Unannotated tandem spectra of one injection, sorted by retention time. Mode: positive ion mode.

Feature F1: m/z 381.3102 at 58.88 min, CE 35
249.271 -> 3
292.245 -> 8
346.420 -> 14
363.271 -> 100
364.411 -> 36

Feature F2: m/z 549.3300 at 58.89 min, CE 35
190.178 -> 13
367.132 -> 10
369.118 -> 14
377.366 -> 9
384.119 -> 11
386.213 -> 20
490.920 -> 12
504.112 -> 11
511.261 -> 10
512.972 -> 14
513.675 -> 14
516.543 -> 9
530.500 -> 49
531.465 -> 100

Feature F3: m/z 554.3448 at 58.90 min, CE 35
184.047 -> 11
518.403 -> 2
535.360 -> 7
536.372 -> 100

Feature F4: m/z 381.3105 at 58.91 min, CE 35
265.287 -> 2
292.319 -> 6
328.269 -> 2
345.340 -> 4
346.391 -> 17
363.295 -> 100
364.308 -> 42

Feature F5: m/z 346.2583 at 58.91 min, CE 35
154.895 -> 23
172.918 -> 100
185.121 -> 6
212.892 -> 7
254.969 -> 4
275.334 -> 28
279.187 -> 5
283.343 -> 4
293.217 -> 63
296.877 -> 7
301.124 -> 6
310.815 -> 67
315.070 -> 6
328.262 -> 27

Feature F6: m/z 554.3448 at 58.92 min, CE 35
184.096 -> 18
536.404 -> 100
537.477 -> 45

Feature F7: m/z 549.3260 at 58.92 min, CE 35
277.180 -> 11
327.103 -> 9
372.194 -> 14
421.434 -> 6
439.440 -> 5
450.054 -> 9
471.439 -> 25
495.317 -> 6
502.974 -> 4
512.256 -> 9
522.960 -> 6
530.353 -> 13
531.220 -> 100
532.391 -> 14

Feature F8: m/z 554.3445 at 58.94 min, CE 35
184.076 -> 14
536.426 -> 100
537.476 -> 39

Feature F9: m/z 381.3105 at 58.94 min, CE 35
292.321 -> 9
346.425 -> 19
363.304 -> 100
364.390 -> 37

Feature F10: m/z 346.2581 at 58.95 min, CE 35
154.936 -> 23
172.938 -> 100
212.756 -> 8
241.029 -> 5
252.160 -> 4
259.268 -> 8
275.128 -> 21
293.181 -> 44
297.177 -> 9
301.038 -> 5
311.094 -> 65
315.050 -> 28
328.305 -> 41
329.145 -> 10

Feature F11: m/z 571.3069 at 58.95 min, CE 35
308.935 -> 8
335.186 -> 3
397.004 -> 5
409.358 -> 71
410.484 -> 20
420.334 -> 3
483.469 -> 100
484.548 -> 9
500.320 -> 5
518.001 -> 3
534.447 -> 4
552.244 -> 3
553.372 -> 16
554.464 -> 13

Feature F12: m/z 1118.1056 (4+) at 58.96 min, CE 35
1740.033 -> 8
1866.449 -> 10
1881.351 -> 6
1910.622 -> 14
1912.418 -> 7
1931.162 -> 6
1942.606 -> 19
1967.075 -> 7
1973.258 -> 14
1978.878 -> 8
1985.801 -> 9
1992.076 -> 100
1993.453 -> 19
1998.959 -> 24

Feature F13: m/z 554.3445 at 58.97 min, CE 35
184.055 -> 19
536.407 -> 100
537.508 -> 37

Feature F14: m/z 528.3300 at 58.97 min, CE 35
184.054 -> 25
284.175 -> 5
346.207 -> 3
366.226 -> 6
368.454 -> 4
397.905 -> 2
443.507 -> 4
474.242 -> 4
484.325 -> 7
485.322 -> 3
510.467 -> 100

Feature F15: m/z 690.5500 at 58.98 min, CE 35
390.841 -> 11
438.504 -> 10
468.152 -> 10
510.330 -> 14
590.716 -> 49
592.555 -> 11
602.301 -> 13
603.097 -> 23
615.575 -> 26
654.689 -> 17
655.368 -> 30
662.914 -> 14
668.899 -> 100
672.322 -> 36

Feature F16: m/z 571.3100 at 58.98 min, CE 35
259.096 -> 7
409.294 -> 70
410.388 -> 11
451.302 -> 4
483.327 -> 100
484.337 -> 26
500.401 -> 5
525.292 -> 4
527.044 -> 11
541.392 -> 10
552.845 -> 9
553.508 -> 19
554.661 -> 10
562.508 -> 5

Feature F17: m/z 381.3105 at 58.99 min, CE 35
293.339 -> 4
322.731 -> 2
346.276 -> 14
347.405 -> 12
363.324 -> 33
364.310 -> 100
365.288 -> 37

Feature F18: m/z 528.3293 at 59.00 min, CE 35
184.091 -> 11
366.021 -> 3
429.685 -> 3
458.519 -> 2
466.786 -> 2
476.917 -> 2
486.890 -> 2
497.126 -> 3
498.736 -> 2
509.355 -> 15
510.362 -> 100
511.397 -> 4

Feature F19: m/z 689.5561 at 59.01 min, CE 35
320.196 -> 13
394.191 -> 24
487.168 -> 17
511.676 -> 28
517.225 -> 20
534.810 -> 27
562.207 -> 67
617.737 -> 46
649.121 -> 29
654.211 -> 17
672.550 -> 18
674.077 -> 78
678.725 -> 100
680.929 -> 49

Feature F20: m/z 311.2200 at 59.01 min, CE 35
133.132 -> 2
161.073 -> 2
171.111 -> 3
181.071 -> 4
182.888 -> 2
185.047 -> 2
211.046 -> 4
237.074 -> 5
253.161 -> 2
267.110 -> 2
275.310 -> 16
293.231 -> 100
294.306 -> 7
301.674 -> 3

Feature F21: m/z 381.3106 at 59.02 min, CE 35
223.172 -> 4
292.215 -> 7
346.385 -> 21
347.427 -> 12
363.332 -> 45
364.331 -> 100

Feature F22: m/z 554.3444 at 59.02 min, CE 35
184.032 -> 12
185.041 -> 5
536.817 -> 9
537.463 -> 100
538.431 -> 50

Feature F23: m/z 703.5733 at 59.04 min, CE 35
364.118 -> 11
509.327 -> 3
541.278 -> 3
557.924 -> 11
567.973 -> 8
589.231 -> 17
600.279 -> 4
601.516 -> 5
603.010 -> 13
610.896 -> 7
647.159 -> 8
665.544 -> 4
667.427 -> 10
685.605 -> 100

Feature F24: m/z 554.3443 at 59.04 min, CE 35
184.092 -> 13
537.423 -> 100
538.508 -> 38
547.351 -> 2

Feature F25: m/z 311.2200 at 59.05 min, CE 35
104.928 -> 2
210.990 -> 3
235.228 -> 5
237.011 -> 3
252.922 -> 4
257.092 -> 3
265.006 -> 4
269.209 -> 4
275.273 -> 33
283.225 -> 2
293.281 -> 100
294.169 -> 5
295.007 -> 3
301.768 -> 6

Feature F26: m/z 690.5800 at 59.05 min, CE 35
528.118 -> 100
543.526 -> 36
557.327 -> 88
578.023 -> 29
609.009 -> 55
615.943 -> 24
630.043 -> 30
644.718 -> 34
653.757 -> 55
664.047 -> 29
672.528 -> 54
673.636 -> 22
681.280 -> 52
687.221 -> 71

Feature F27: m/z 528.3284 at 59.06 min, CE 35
166.103 -> 3
184.042 -> 13
350.417 -> 4
355.092 -> 2
365.304 -> 4
400.449 -> 2
444.337 -> 4
479.465 -> 7
492.364 -> 8
496.451 -> 7
497.155 -> 3
509.416 -> 15
510.422 -> 100

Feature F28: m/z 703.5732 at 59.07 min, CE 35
211.936 -> 46
276.847 -> 24
502.429 -> 45
631.143 -> 39
649.050 -> 20
667.163 -> 100
675.444 -> 42
685.607 -> 71

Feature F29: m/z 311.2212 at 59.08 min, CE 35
195.209 -> 2
253.133 -> 3
257.319 -> 3
265.144 -> 6
267.252 -> 3
269.314 -> 2
275.242 -> 34
293.149 -> 100

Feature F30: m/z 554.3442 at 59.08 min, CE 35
184.108 -> 15
185.076 -> 3
537.401 -> 100
538.547 -> 47

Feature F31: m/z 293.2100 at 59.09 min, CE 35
257.223 -> 4
275.267 -> 100

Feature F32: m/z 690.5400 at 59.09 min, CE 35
518.164 -> 12
555.211 -> 17
615.078 -> 100
620.813 -> 11
623.111 -> 5
672.372 -> 25

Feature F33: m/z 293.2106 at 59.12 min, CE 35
239.215 -> 2
257.189 -> 4
275.164 -> 100

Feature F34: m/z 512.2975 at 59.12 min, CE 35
340.350 -> 100
358.291 -> 12
371.261 -> 5
415.357 -> 2
433.174 -> 5
451.294 -> 3
475.332 -> 3
476.332 -> 3
494.183 -> 13

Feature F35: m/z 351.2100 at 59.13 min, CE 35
235.213 -> 19
250.803 -> 5
253.217 -> 9
263.164 -> 2
277.253 -> 5
281.199 -> 40
292.709 -> 2
300.336 -> 3
301.853 -> 3
315.289 -> 11
320.021 -> 6
333.238 -> 100
334.289 -> 5

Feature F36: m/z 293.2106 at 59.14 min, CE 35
257.263 -> 6
275.181 -> 100

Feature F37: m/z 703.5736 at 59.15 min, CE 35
440.333 -> 11
487.325 -> 5
563.473 -> 6
614.546 -> 12
627.384 -> 11
632.683 -> 8
666.483 -> 8
668.219 -> 6
677.417 -> 8
679.415 -> 100
682.980 -> 23
685.291 -> 28
685.913 -> 19
686.579 -> 45

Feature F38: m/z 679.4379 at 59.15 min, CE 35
283.279 -> 4
315.292 -> 9
333.296 -> 20
351.170 -> 100
468.378 -> 7
518.970 -> 8
563.228 -> 8
583.475 -> 5
591.843 -> 3
613.651 -> 6
616.952 -> 10
620.172 -> 10
625.147 -> 14
661.424 -> 58

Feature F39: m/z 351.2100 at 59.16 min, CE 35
173.205 -> 4
233.079 -> 2
235.068 -> 11
237.116 -> 4
259.181 -> 4
281.253 -> 22
293.147 -> 5
304.974 -> 3
315.280 -> 4
322.342 -> 6
333.228 -> 100

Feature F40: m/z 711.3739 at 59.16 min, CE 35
267.172 -> 29
347.298 -> 7
365.219 -> 8
383.195 -> 100
478.198 -> 4
479.213 -> 2
576.399 -> 3
577.238 -> 4
594.147 -> 10
595.207 -> 5
674.383 -> 2
693.306 -> 12

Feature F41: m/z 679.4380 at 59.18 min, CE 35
315.273 -> 3
333.273 -> 25
351.309 -> 100
379.164 -> 2
383.714 -> 3
426.194 -> 5
462.167 -> 3
517.290 -> 2
563.274 -> 15
619.130 -> 5
625.099 -> 3
638.670 -> 3
652.093 -> 3
661.290 -> 42

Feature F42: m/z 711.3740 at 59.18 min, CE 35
267.090 -> 34
347.262 -> 6
365.238 -> 10
381.282 -> 3
383.190 -> 100
478.182 -> 4
558.286 -> 2
576.141 -> 4
577.191 -> 5
594.044 -> 11
595.149 -> 6
675.270 -> 3
692.143 -> 4
693.199 -> 7

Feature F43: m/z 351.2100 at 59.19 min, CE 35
235.185 -> 26
253.218 -> 5
261.003 -> 3
277.284 -> 5
281.205 -> 26
289.302 -> 3
292.253 -> 2
301.233 -> 4
315.240 -> 6
333.318 -> 100

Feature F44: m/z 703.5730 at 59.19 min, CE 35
375.034 -> 20
486.353 -> 14
520.405 -> 11
540.005 -> 7
588.334 -> 11
596.134 -> 17
650.447 -> 12
659.316 -> 8
668.311 -> 16
685.530 -> 100
686.438 -> 72
687.133 -> 9
689.222 -> 12
696.708 -> 10

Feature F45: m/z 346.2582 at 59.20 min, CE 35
211.059 -> 7
212.964 -> 38
213.994 -> 100
230.263 -> 12
232.854 -> 7
276.292 -> 29
287.267 -> 7
294.129 -> 79
299.036 -> 12
301.122 -> 12
311.199 -> 12
312.256 -> 24
316.249 -> 9
329.306 -> 73

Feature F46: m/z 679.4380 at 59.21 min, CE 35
245.047 -> 4
315.266 -> 6
333.137 -> 15
351.295 -> 100
447.706 -> 3
514.662 -> 6
563.180 -> 8
598.821 -> 3
616.054 -> 3
643.448 -> 9
648.994 -> 4
660.413 -> 4
661.364 -> 18
664.008 -> 4

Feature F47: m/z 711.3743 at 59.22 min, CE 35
265.044 -> 2
267.117 -> 27
347.211 -> 4
365.235 -> 9
383.182 -> 100
478.159 -> 5
558.203 -> 3
576.219 -> 5
577.165 -> 2
594.051 -> 16
595.137 -> 4
674.218 -> 6
692.171 -> 7
693.330 -> 6

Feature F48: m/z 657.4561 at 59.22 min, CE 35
263.165 -> 36
339.176 -> 42
427.333 -> 26
451.426 -> 35
503.725 -> 28
533.231 -> 37
567.005 -> 31
576.656 -> 49
590.474 -> 45
619.345 -> 36
621.157 -> 27
638.340 -> 27
639.428 -> 100
645.615 -> 40

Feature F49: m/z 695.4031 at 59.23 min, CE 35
251.197 -> 4
331.308 -> 6
349.188 -> 5
367.226 -> 100
677.337 -> 8

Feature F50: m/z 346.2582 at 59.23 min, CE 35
199.207 -> 30
213.007 -> 58
214.000 -> 60
223.064 -> 11
232.219 -> 11
276.155 -> 54
282.119 -> 10
291.284 -> 15
294.023 -> 72
302.210 -> 10
311.378 -> 55
311.982 -> 73
329.062 -> 100
330.307 -> 45

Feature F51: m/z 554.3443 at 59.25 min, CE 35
184.077 -> 14
535.811 -> 7
536.515 -> 100

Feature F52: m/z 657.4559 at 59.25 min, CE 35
289.014 -> 26
383.404 -> 100
402.278 -> 21
417.308 -> 33
442.538 -> 75
464.714 -> 26
499.286 -> 66
534.497 -> 32
541.162 -> 32
570.660 -> 21
613.671 -> 77
632.888 -> 47
639.226 -> 100
640.218 -> 21

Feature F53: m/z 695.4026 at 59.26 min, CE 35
251.131 -> 4
331.229 -> 6
349.388 -> 4
367.238 -> 100
677.376 -> 6

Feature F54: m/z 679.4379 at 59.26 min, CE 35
235.245 -> 8
315.299 -> 14
333.329 -> 16
334.259 -> 8
351.242 -> 100
352.278 -> 41
563.132 -> 15
564.513 -> 4
610.551 -> 3
625.412 -> 6
643.253 -> 8
644.322 -> 9
661.514 -> 28
662.502 -> 15

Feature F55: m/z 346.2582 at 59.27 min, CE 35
172.917 -> 15
184.897 -> 28
213.956 -> 50
230.144 -> 15
246.162 -> 14
265.166 -> 15
279.136 -> 53
293.965 -> 19
301.729 -> 17
311.027 -> 33
311.855 -> 92
319.157 -> 34
329.278 -> 100
330.302 -> 79

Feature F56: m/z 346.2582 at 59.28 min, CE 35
172.917 -> 10
195.063 -> 10
213.034 -> 100
256.989 -> 2
275.205 -> 39
293.125 -> 55
310.369 -> 6
311.005 -> 58

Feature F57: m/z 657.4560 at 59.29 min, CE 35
291.246 -> 19
367.414 -> 21
387.242 -> 23
421.237 -> 21
471.456 -> 24
514.899 -> 18
550.556 -> 32
571.535 -> 22
579.634 -> 30
584.483 -> 23
603.465 -> 34
624.520 -> 42
639.267 -> 100
640.381 -> 28

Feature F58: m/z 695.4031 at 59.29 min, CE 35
251.171 -> 3
331.277 -> 7
349.286 -> 4
367.263 -> 100
677.312 -> 8

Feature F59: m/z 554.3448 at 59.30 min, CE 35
184.119 -> 17
438.222 -> 3
535.276 -> 3
536.494 -> 100

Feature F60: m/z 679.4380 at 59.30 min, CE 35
333.351 -> 23
334.317 -> 18
341.236 -> 6
351.205 -> 100
352.309 -> 49
563.376 -> 25
564.116 -> 8
599.341 -> 8
643.489 -> 10
644.433 -> 12
645.737 -> 10
661.514 -> 22
662.428 -> 25
671.388 -> 15

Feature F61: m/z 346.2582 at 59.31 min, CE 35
172.892 -> 13
195.107 -> 6
212.936 -> 100
235.115 -> 3
275.218 -> 29
293.140 -> 57
310.916 -> 51
328.323 -> 5
329.078 -> 3

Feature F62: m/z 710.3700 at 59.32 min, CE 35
265.167 -> 14
364.168 -> 17
381.065 -> 64
382.186 -> 54
383.098 -> 22
478.241 -> 62
558.133 -> 37
576.290 -> 63
593.453 -> 35
594.249 -> 100
656.244 -> 15
674.178 -> 50
691.715 -> 16
692.375 -> 60

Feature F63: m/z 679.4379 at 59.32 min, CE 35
235.159 -> 6
315.125 -> 9
333.179 -> 12
334.263 -> 6
351.260 -> 100
352.260 -> 35
563.315 -> 11
564.279 -> 13
616.750 -> 5
625.124 -> 5
643.265 -> 10
644.398 -> 11
661.506 -> 18
662.476 -> 20

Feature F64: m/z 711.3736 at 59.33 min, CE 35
240.254 -> 2
267.104 -> 29
267.950 -> 10
347.215 -> 6
365.074 -> 10
366.114 -> 3
383.137 -> 100
384.161 -> 35

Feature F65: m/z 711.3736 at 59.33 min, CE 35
267.120 -> 23
268.171 -> 13
269.001 -> 6
287.052 -> 11
347.187 -> 4
349.237 -> 4
365.077 -> 9
366.246 -> 6
383.173 -> 60
384.148 -> 67
385.136 -> 100
636.050 -> 2
694.297 -> 6
695.221 -> 3

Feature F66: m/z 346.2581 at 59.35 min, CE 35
172.926 -> 15
195.001 -> 7
212.987 -> 100
257.107 -> 2
275.191 -> 23
293.213 -> 54
311.028 -> 43
328.296 -> 6

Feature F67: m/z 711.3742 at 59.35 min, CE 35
267.099 -> 27
268.155 -> 4
347.196 -> 5
365.132 -> 6
383.151 -> 100
384.216 -> 20
595.081 -> 2
693.237 -> 4

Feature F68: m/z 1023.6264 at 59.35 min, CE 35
749.788 -> 20
754.308 -> 17
899.557 -> 23
988.525 -> 28
995.581 -> 52
1005.585 -> 100
1006.806 -> 99

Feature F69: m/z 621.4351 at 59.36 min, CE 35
291.248 -> 4
293.238 -> 9
311.101 -> 6
351.224 -> 2
424.094 -> 3
479.380 -> 4
491.509 -> 3
497.706 -> 5
499.174 -> 2
505.419 -> 5
567.616 -> 4
585.402 -> 43
602.845 -> 2
603.477 -> 100

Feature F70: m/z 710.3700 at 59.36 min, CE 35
265.123 -> 19
266.187 -> 9
364.395 -> 8
381.157 -> 43
382.178 -> 31
383.247 -> 8
478.219 -> 37
558.286 -> 30
576.319 -> 57
594.178 -> 100
656.283 -> 14
674.097 -> 30
691.495 -> 11
692.270 -> 62

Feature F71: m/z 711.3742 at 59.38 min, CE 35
267.079 -> 32
268.116 -> 5
347.158 -> 5
365.179 -> 9
366.313 -> 2
383.119 -> 100
384.143 -> 24
693.197 -> 3

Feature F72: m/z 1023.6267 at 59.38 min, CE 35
388.753 -> 21
516.658 -> 47
770.559 -> 63
854.468 -> 26
859.287 -> 22
861.577 -> 21
873.000 -> 40
891.279 -> 27
935.158 -> 40
970.843 -> 100
971.650 -> 29
1006.320 -> 35

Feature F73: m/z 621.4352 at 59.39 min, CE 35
293.339 -> 12
431.406 -> 7
487.445 -> 7
513.469 -> 5
515.570 -> 5
549.584 -> 8
563.027 -> 6
564.726 -> 8
567.500 -> 28
585.410 -> 51
591.317 -> 15
595.563 -> 7
602.725 -> 20
603.460 -> 100

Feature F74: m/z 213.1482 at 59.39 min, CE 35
195.090 -> 100

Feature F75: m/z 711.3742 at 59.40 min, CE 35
267.073 -> 31
268.085 -> 16
269.110 -> 10
287.070 -> 13
347.172 -> 5
348.301 -> 3
365.142 -> 6
366.169 -> 4
383.158 -> 76
384.168 -> 71
385.226 -> 100
668.445 -> 3
694.260 -> 6
695.326 -> 4

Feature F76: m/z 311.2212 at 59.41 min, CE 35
235.174 -> 4
257.242 -> 3
275.250 -> 31
293.143 -> 100

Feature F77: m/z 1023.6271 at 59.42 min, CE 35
776.328 -> 100
863.701 -> 62
891.025 -> 52
900.201 -> 29
925.728 -> 39

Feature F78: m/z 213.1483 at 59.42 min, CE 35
195.064 -> 100

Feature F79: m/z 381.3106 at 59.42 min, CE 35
363.323 -> 100

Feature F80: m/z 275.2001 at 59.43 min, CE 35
119.052 -> 7
133.065 -> 13
145.148 -> 10
147.085 -> 17
159.126 -> 16
161.027 -> 11
173.166 -> 19
183.181 -> 8
197.085 -> 7
215.038 -> 8
229.273 -> 17
239.181 -> 38
247.226 -> 8
257.151 -> 100

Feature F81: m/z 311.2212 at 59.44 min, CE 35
235.241 -> 3
275.232 -> 27
293.196 -> 100

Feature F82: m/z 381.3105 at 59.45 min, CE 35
363.298 -> 100

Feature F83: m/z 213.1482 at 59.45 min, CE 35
177.088 -> 4
185.171 -> 2
195.103 -> 100

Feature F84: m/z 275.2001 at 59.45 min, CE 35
119.020 -> 9
133.083 -> 11
145.052 -> 12
147.019 -> 10
159.115 -> 19
161.057 -> 14
173.093 -> 14
183.076 -> 9
197.061 -> 10
215.247 -> 7
229.171 -> 15
239.194 -> 37
247.288 -> 11
257.231 -> 100

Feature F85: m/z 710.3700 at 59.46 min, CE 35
264.981 -> 19
346.427 -> 8
381.132 -> 53
382.171 -> 67
383.212 -> 13
478.220 -> 58
553.908 -> 6
558.112 -> 31
576.170 -> 71
594.203 -> 100
656.111 -> 5
674.125 -> 35
692.260 -> 70
699.426 -> 13

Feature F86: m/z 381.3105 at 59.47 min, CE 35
363.308 -> 100

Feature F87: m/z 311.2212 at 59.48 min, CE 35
235.119 -> 2
257.281 -> 3
265.101 -> 2
275.272 -> 33
293.214 -> 100

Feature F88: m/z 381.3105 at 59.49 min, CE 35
363.366 -> 100
364.303 -> 42

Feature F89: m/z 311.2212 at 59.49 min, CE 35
186.899 -> 3
258.206 -> 3
276.332 -> 23
294.176 -> 100
303.248 -> 3

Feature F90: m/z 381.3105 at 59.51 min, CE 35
363.344 -> 57
364.346 -> 100

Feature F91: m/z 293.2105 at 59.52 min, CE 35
239.217 -> 3
257.241 -> 5
275.193 -> 100

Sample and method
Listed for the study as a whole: food metagenome, blank sample
Instrument: LTQ-FT (Thermo Fisher Scientific)
Sample: food: Bread; organism: food metagenome
Title: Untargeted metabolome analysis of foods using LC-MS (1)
